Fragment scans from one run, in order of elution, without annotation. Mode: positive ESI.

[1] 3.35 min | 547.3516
**High (>25%)** 89.063 133.090 177.119 267.166 337.115
**Mid (5-25%)** 87.047 131.074 134.095 181.054 207.074 233.086 249.122 268.171 301.107 301.138 305.149 307.164 319.115 337.061 338.119 383.161 545.218

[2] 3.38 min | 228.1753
**High (>25%)** 95.089 107.090 109.105 123.085 133.104 151.117
**Mid (5-25%)** 71.053 85.069 91.058 93.073 97.069 105.073 109.069 110.108 119.089 121.105 124.089 131.089 135.086 137.102 149.138 173.137

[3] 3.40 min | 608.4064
**High (>25%)** 89.064 133.090 177.119 267.165 591.378
**Mid (5-25%)** 134.093 221.146 265.174 268.170 365.150 592.380 608.406
**Low (<5%)** 175.103 178.121

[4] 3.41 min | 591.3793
**High (>25%)** 89.063 133.090 177.117
**Mid (5-25%)** 175.104 267.165 301.142 346.125 351.191
**Low (<5%)** 87.048

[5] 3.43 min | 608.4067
**High (>25%)** 89.063 133.091 177.118 267.166 591.379
**Mid (5-25%)** 131.075 175.103 178.122 221.146 268.171 365.147 366.150 367.220 592.380 608.406
**Low (<5%)** 181.056 265.174 337.114

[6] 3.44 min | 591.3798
**High (>25%)** 89.063 133.090 177.118 267.165
**Mid (5-25%)** 134.090 151.046 181.052 221.144 247.102 249.112 265.151 275.095 282.146 285.140 301.141 319.116 329.135 337.117 349.173 351.187 365.148 429.237

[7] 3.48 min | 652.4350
**High (>25%)** 89.064 133.090 177.118 337.117 635.407
**Mid (5-25%)** 87.048 131.074 134.093 175.102 221.146 265.172 338.121 636.411 652.436
**Low (<5%)** 178.121

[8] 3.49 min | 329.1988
**High (>25%)** 105.037 149.064
**Mid (5-25%)** 133.094 137.065 229.082 237.100 247.093 283.131 301.143
**Low (<5%)** 89.063 151.074 203.066 211.082 241.093 311.133

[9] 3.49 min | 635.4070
**High (>25%)** 89.063 133.091 177.118
**Mid (5-25%)** 87.049 175.101 178.124 181.058 291.126 293.148 307.161 319.113 319.161 321.140 323.160 323.195 325.213 337.118 351.185 353.202 365.149 633.275 635.404

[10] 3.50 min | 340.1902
**High (>25%)** 105.038 163.081 181.056 337.684 338.126 340.194
**Mid (5-25%)** 123.049 133.091 135.087 137.098 149.065 149.084 153.059 191.039 207.065 218.104 233.077 245.077 251.088 315.664 337.181 338.182

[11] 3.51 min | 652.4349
**High (>25%)** 133.090 337.116
**Mid (5-25%)** 89.063 177.118 338.119 635.405 652.435
**Low (<5%)** 221.145

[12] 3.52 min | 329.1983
**High (>25%)** 105.038 149.065
**Mid (5-25%)** 140.072 150.068 159.075 245.079 263.087 327.228

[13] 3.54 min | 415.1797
**High (>25%)** 227.067 245.078 263.089
**Mid (5-25%)** 173.066 246.080 264.092 281.099 415.181
**Low (<5%)** 209.059 217.090

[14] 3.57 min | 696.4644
**High (>25%)** 89.064 133.091 177.118 679.433
**Mid (5-25%)** 87.048 131.075 175.104 221.148 509.221 511.236 680.440 696.462
**Low (<5%)** 134.092 178.124 337.112

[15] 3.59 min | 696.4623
**High (>25%)** 89.063 133.091 177.119 696.463
**Mid (5-25%)** 131.073 221.148 353.211 367.223 381.199 395.223 401.089 415.177 509.219 511.246 679.432 680.447
**Low (<5%)** 175.104 219.131 263.090 327.222 337.116 379.183

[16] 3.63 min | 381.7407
**High (>25%)** 89.065 133.091 156.143 177.118 183.085 183.156 207.063 233.080 248.148 251.090 359.198 379.222
**Mid (5-25%)** 107.054 144.082 196.093 225.069 262.134 277.107 321.135 359.703 379.182 380.222

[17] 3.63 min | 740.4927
**High (>25%)** 89.064 133.090 177.118 740.491
**Mid (5-25%)** 134.095 175.106 221.149 265.172 309.205 429.168 501.230 723.466 724.465
**Low (<5%)** 131.074

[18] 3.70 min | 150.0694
**High (>25%)** 105.039
**Mid (5-25%)** 77.043 95.054 106.044

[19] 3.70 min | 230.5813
**High (>25%)** 105.039 149.066 179.009 197.021 215.031
**Mid (5-25%)** 77.043 95.054 106.042 150.069 160.998 163.034 216.034
**Low (<5%)** 198.024

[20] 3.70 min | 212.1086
**High (>25%)** 105.039 149.066
**Mid (5-25%)** 95.054 106.042 150.069
**Low (<5%)** 77.043

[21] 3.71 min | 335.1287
**High (>25%)** 105.039 197.021 215.032 230.080 267.065 285.077
**Mid (5-25%)** 145.023 149.066 160.998 163.035 179.009 181.046 207.063 225.074 249.054 286.080
**Low (<5%)** 106.042 216.035 231.082

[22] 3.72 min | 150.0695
**High (>25%)** 105.040
**Mid (5-25%)** 77.043 95.054 106.043

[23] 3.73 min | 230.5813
**High (>25%)** 105.039 149.066 179.009 197.021 215.032
**Mid (5-25%)** 77.043 95.054 106.042 150.070 160.998 216.035
**Low (<5%)** 163.034 198.025

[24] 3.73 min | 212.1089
**High (>25%)** 105.039 149.066
**Mid (5-25%)** 95.054 106.042 150.070
**Low (<5%)** 77.043

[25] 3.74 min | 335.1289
**High (>25%)** 105.039 197.021 215.032 230.080 267.066 285.077
**Mid (5-25%)** 145.024 149.066 160.997 163.035 179.009 181.046 207.062 225.074 249.053 286.080
**Low (<5%)** 106.042 216.035

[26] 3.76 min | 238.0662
**High (>25%)** 105.039 149.065 150.991 169.001
**Mid (5-25%)** 77.043 95.055 106.045 132.977 145.110 148.994 154.002 179.010 194.982 195.016 197.017 200.991 212.994 215.036 231.004
**Low (<5%)** 133.108 171.001 236.170

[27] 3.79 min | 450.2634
**High (>25%)** 447.253 450.263
**Mid (5-25%)** 105.038 133.092 149.066 215.032 230.079 233.087 251.093 447.756 448.253
**Low (<5%)** 89.064 144.081 163.084 177.118 218.108 239.094 240.120 267.065 283.040 285.076 425.240

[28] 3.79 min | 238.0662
**High (>25%)** 105.039 150.990 215.032
**Mid (5-25%)** 95.053 105.073 106.047 111.047 133.022 145.025 149.065 160.995 163.034 163.089 169.003 179.009 197.023 212.993
**Low (<5%)** 132.978 137.093 181.043

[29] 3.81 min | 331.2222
**High (>25%)** 105.038 149.066 331.222
**Mid (5-25%)** 150.070 197.019 215.031 230.079 267.064 285.078 329.206
**Low (<5%)** 160.998 163.034 179.011

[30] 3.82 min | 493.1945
**High (>25%)** 251.171 267.064 285.077 301.108 319.121
**Mid (5-25%)** 151.046 197.018 215.031 233.088 245.080 263.091 265.151 267.130 267.165 279.150 281.147 281.182 283.097 283.167 285.041 302.112 303.044

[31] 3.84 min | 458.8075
**High (>25%)** 133.091 233.087 249.157 251.172
**Mid (5-25%)** 89.065 177.120 234.092 247.140 252.177
**Low (<5%)** 102.073 247.099 457.256

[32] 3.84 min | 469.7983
**High (>25%)** 89.064 133.092 144.082 177.122 233.086 261.122 467.282
**Mid (5-25%)** 105.039 124.089 149.065 155.106 196.094 234.086 240.121 243.134 251.092 262.124 263.135 267.066 285.074 468.246 468.275

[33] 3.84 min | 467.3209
**High (>25%)** 89.064 133.092 177.119 233.086 261.120 465.270
**Mid (5-25%)** 105.040 124.088 144.082 149.064 181.095 215.031 218.108 225.160 234.094 240.119 247.096 257.082 262.134 285.080 447.257 465.226

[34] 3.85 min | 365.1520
**High (>25%)** 105.038 197.021 215.032 251.136 293.149 349.212 365.149
**Mid (5-25%)** 149.067 160.998 163.078 167.073 179.009 205.129 234.135 247.100 252.144 261.116 265.152 307.163 309.184 335.198 363.195

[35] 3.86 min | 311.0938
**High (>25%)** 108.049 156.018 156.083
**Mid (5-25%)** 92.054 154.067 155.075 157.086 173.065 218.032 245.113 311.094
**Low (<5%)** 127.055 149.066 230.089

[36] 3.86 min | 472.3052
**High (>25%)** 89.064 102.073 133.091 177.120 233.087 261.119 263.135 265.152 469.267 469.768
**Mid (5-25%)** 87.047 124.086 146.102 234.091 249.156 251.091 251.170 263.101 267.133 267.169 285.075 470.290

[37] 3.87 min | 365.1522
**High (>25%)** 215.032 251.133 349.213 365.150
**Mid (5-25%)** 105.038 121.033 123.084 135.086 149.067 179.011 197.022 233.125 243.111 252.133 285.071 293.124 293.151 347.191 363.200

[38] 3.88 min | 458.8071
**High (>25%)** 233.087 249.156 251.172
**Mid (5-25%)** 133.089 234.092 247.142 251.143 252.176
**Low (<5%)** 89.064 102.073 149.065 215.031 249.122 250.162 285.077

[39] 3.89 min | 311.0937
**High (>25%)** 108.049 156.018 156.083
**Mid (5-25%)** 92.054 149.065 154.068 155.075 157.086 173.066 218.032 245.114 311.094
**Low (<5%)** 141.058

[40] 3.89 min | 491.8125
**High (>25%)** 89.064 102.073 133.091 144.082 177.117 285.076 301.107
**Mid (5-25%)** 87.049 124.085 155.107 215.032 233.086 251.174 265.151 267.061 267.129 267.170 279.166 281.149 281.186 283.160 489.285

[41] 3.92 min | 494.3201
**High (>25%)** 89.064 102.072 124.086 133.092 177.119 233.087 285.076 491.282 491.778
**Mid (5-25%)** 73.032 87.049 144.082 149.065 215.031 221.145 249.158 265.148 267.066 267.165 301.109 303.043 492.287

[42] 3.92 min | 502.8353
**High (>25%)** 89.064 133.091 177.118 277.112
**Mid (5-25%)** 80.058 102.071 124.086 144.082 146.100 221.149 233.087 249.156 285.073 291.167 293.148 295.061 295.161 313.073 314.143 471.265 500.292 501.282

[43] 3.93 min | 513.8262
**High (>25%)** 89.064 133.091 144.084 177.119 305.148
**Mid (5-25%)** 102.073 124.088 127.046 134.098 166.095 175.156 188.112 193.169 211.178 221.148 233.088 240.122 277.114 306.151 307.165 491.282 512.273

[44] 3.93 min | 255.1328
**High (>25%)** 105.038 149.066
**Mid (5-25%)** 95.053 95.090 106.041 121.034 137.103 150.067
**Low (<5%)** 151.078

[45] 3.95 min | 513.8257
**High (>25%)** 89.065 133.091 155.106 177.121 305.148
**Mid (5-25%)** 80.059 87.047 102.072 109.107 124.084 135.122 144.081 166.098 193.167 215.031 233.086 240.120 249.154 277.110 285.075 303.164 306.152

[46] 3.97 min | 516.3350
**High (>25%)** 89.064 102.072 124.085 133.091 177.119 211.177 305.149 513.299
**Mid (5-25%)** 73.033 80.060 135.122 144.084 146.101 175.156 193.164 221.150 233.086 277.111 291.171 307.166 513.796 514.297

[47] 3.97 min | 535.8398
**High (>25%)** 89.063 133.091 144.084 177.120 325.137
**Mid (5-25%)** 87.049 102.073 124.086 166.096 175.105 188.110 221.146 233.088 267.169 277.113 285.081 295.170 331.190 333.081 337.118 533.313 534.316

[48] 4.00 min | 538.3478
**High (>25%)** 89.064 102.073 124.085 133.091 177.121 535.312 535.814
**Mid (5-25%)** 73.033 80.058 134.096 137.065 144.083 146.100 155.105 181.056 221.148 251.171 261.114 309.180 325.141 337.118 536.315

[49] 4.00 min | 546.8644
**High (>25%)** 337.119
**Mid (5-25%)** 89.064 133.091 177.120 233.087 338.123 545.311

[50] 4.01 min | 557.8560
**High (>25%)** 89.065 133.092 144.081 166.097 177.120 277.108
**Mid (5-25%)** 102.073 124.085 149.068 155.109 175.102 181.055 188.110 221.149 233.086 259.093 283.183 335.198 337.120 349.213 555.212 556.295

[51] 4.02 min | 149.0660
**High (>25%)** 105.040
**Mid (5-25%)** 77.043 95.053 106.052 149.065

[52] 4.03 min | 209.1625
**High (>25%)** 105.039 149.066
**Mid (5-25%)** 95.053 106.042

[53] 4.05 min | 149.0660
**High (>25%)** 95.054 105.040
**Mid (5-25%)** 77.043 106.046 149.067
**Low (<5%)** 96.057

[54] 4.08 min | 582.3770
**High (>25%)** 89.065 102.073 124.086 133.091 177.119 267.168 337.118 579.336
**Mid (5-25%)** 73.032 80.059 87.049 144.083 146.100 155.104 166.097 221.147 265.151 268.172 338.126 579.844 580.331 580.372

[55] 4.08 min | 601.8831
**High (>25%)** 89.063 133.091 144.083 166.098 177.119 289.117
**Mid (5-25%)** 102.072 124.090 134.096 146.101 155.108 188.113 210.125 221.148 231.070 287.159 335.198 337.121 365.154 407.071 409.073 600.328

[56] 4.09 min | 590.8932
**High (>25%)** 89.064 133.092 177.120 337.119 365.152 589.339
**Mid (5-25%)** 87.049 102.073 107.055 124.088 144.083 155.106 249.156 307.183 349.184 349.208 366.158 379.190 383.193 385.209 588.353 588.847

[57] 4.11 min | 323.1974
**High (>25%)** 323.196
**Mid (5-25%)** 249.158 305.187 321.145 321.177
**Low (<5%)** 93.078 95.092 107.091 109.071 119.090 133.106 135.086 149.100 151.121 177.099 197.023 215.033

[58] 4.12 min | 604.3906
**High (>25%)** 89.065 133.091 144.083 177.119 289.117 337.118
**Mid (5-25%)** 102.072 124.084 134.094 155.108 166.097 188.117 221.150 267.166 289.157 290.125 291.168 293.185 331.165 365.150 409.074 601.340

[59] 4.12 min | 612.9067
**High (>25%)** 89.064 133.092 177.120 611.360
**Mid (5-25%)** 102.072 107.051 124.087 133.057 144.083 155.104 267.168 268.172 283.182 295.174 303.135 337.118 349.182 349.211 385.206 610.359 610.868 611.282

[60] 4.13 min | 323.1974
**High (>25%)** 323.196
**Mid (5-25%)** 105.038 149.104 215.031 249.157 321.148 321.182
**Low (<5%)** 109.069 119.091 123.087 125.101 135.124 137.102 149.064 187.083 221.127 251.168 289.189 305.191

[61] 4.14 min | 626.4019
**High (>25%)** 623.059
**Mid (5-25%)** 89.065 133.092 144.082 166.098 177.119 541.031 623.371 623.869 624.060

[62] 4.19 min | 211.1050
**High (>25%)** 105.038 149.065
**Mid (5-25%)** 77.043 95.053 106.042
**Low (<5%)** 150.068

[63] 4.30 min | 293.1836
**High (>25%)** 215.030 293.182
**Mid (5-25%)** 81.073 93.074 97.067 105.038 107.090 109.069 119.091 123.084 125.064 137.060 145.107 149.103 151.118 163.117 191.113 209.126 219.097 247.094 274.229 291.166

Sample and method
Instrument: maXis
Study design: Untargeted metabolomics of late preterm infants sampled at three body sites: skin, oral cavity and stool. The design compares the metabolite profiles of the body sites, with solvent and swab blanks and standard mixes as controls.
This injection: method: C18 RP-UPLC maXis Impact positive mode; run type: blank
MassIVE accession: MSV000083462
